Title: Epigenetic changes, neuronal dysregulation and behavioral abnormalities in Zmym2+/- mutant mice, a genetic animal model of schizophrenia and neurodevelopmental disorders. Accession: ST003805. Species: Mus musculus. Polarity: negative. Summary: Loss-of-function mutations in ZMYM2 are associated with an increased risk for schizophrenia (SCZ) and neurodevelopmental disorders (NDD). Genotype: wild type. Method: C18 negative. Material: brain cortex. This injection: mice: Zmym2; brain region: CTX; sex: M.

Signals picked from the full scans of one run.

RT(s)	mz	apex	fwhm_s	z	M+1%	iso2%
900	121.052	7.7e5	3	-	-	-
900	120.057	6.2e5	3	-	-	-
900	171.067	5.3e5	2	-	-	-
900	116.025	5.2e5	1	-	-	-
900	159.067	4.1e5	3	-	-	-
900	213.089	4.0e5	2	-	-	-
901	149.988	6.7e5	4	-	-	-
901	90.009	6.7e5	2	-	-	-
901	99.926	6.7e5	1	-	-	-
901	83.025	2.0e6	1	-	-	-
901	133.999	1.9e6	5	-	-	-
901	145.052	1.8e6	2	1	7	-
901	110.007	1.6e6	1	-	-	-
901	146.011	1.5e6	5	-	-	-
901	109.040	5.0e5	2	-	-	-
901	186.078	4.8e5	2	-	-	-
901	132.056	4.8e5	3	-	-	-
901	122.036	4.4e5	2	-	-	-
901	163.062	4.3e5	2	-	-	-
901	134.036	4.1e5	1	-	-	-
901	91.030	3.9e5	1	-	-	-
901	147.067	3.8e5	4	-	-	-
901	140.986	3.6e5	33	-	-	-
902	118.927	2.0e6	8	1	4	-
902	150.991	1.1e6	7	-	-	-
902	115.004	7.8e5	32	-	-	-
902	201.957	4.2e5	2	-	-	-
902	377.272	3.6e5	9	-	-	-
903	161.913	2.6e6	7	-	-	-
903	146.966	2.3e6	8	-	-	-
903	133.999	1.8e6	1	-	-	-
903	110.007	1.7e6	1	-	-	-
903	210.991	1.3e6	37	-	-	-
903	135.894	1.2e6	3	-	-	-
903	150.970	1.1e6	24	-	-	-
903	138.970	1.1e6	36	-	-	-
903	96.960	1.0e6	2	-	-	-
903	224.971	6.0e5	19	-	-	-
903	132.900	5.6e5	3	-	-	-
903	226.986	5.2e5	43	-	-	-
903	152.986	4.6e5	49	-	-	-
903	137.892	3.7e5	2	-	-	-
903	149.989	5.9e5	2	-	-	-
903	163.062	4.1e5	1	-	-	-
903	149.988	7.2e5	5	-	-	-
903	116.932	4.8e5	28	-	-	-
905	145.052	1.4e6	1	-	-	-
905	131.036	1.4e6	2	-	-	-
905	133.052	9.3e5	2	-	-	-
905	130.041	6.3e5	1	-	-	-
905	92.025	6.1e5	1	-	-	-
905	157.052	5.5e5	2	-	-	-
905	99.926	4.9e5	3	-	-	-
905	118.041	4.7e5	2	-	-	-
905	90.009	4.1e5	1	-	-	-
905	116.025	4.1e5	2	-	-	-
905	147.067	3.4e5	2	-	-	-
905	110.007	1.4e6	4	1	3	-
908	107.036	2.9e6	1	-	-	-
908	83.025	1.2e6	1	-	-	-
908	131.036	1.2e6	1	-	-	-
908	145.052	1.1e6	1	-	-	-
908	90.009	5.4e5	1	-	-	-
908	92.025	5.2e5	1	-	-	-
908	157.052	4.8e5	1	-	-	-
908	172.062	4.0e5	1	-	-	-
908	213.078	3.7e5	3	-	-	-
908	121.052	3.5e5	1	-	-	-
908	114.934	3.0e6	2	-	-	-
908	150.991	1.1e6	2	-	-	-
908	134.894	2.7e6	4	-	-	-
909	131.036	1.8e6	1	-	-	-
909	107.044	1.3e6	1	-	-	-
909	145.052	1.3e6	1	-	-	-
909	133.052	1.0e6	1	-	-	-
909	130.041	9.4e5	1	-	-	-
909	157.052	8.7e5	1	-	-	-
909	172.062	7.5e5	1	-	-	-
909	92.025	6.8e5	1	-	-	-
909	121.052	5.8e5	1	-	-	-
909	120.057	4.6e5	1	-	-	-
909	90.009	4.6e5	1	-	-	-
909	132.056	4.4e5	1	-	-	-
909	118.041	4.3e5	1	-	-	-
909	116.025	4.1e5	2	-	-	-
909	186.078	3.9e5	2	-	-	-
909	122.036	3.9e5	2	-	-	-
909	213.089	3.9e5	2	-	-	-
909	159.067	3.5e5	2	-	-	-
909	147.067	3.4e5	2	-	-	-
909	107.036	8.8e5	1	-	-	-
909	116.924	4.4e5	8	-	-	-
909	149.975	3.7e5	7	-	-	-
910	118.927	1.6e6	4	-	-	-
910	150.012	3.5e5	2	-	-	-
911	133.052	4.7e5	1	-	-	-
911	110.007	1.7e6	6	-	-	-
911	146.011	1.6e6	9	-	-	-
911	146.966	1.2e6	3	-	-	-
912	118.927	1.5e6	4	-	-	-
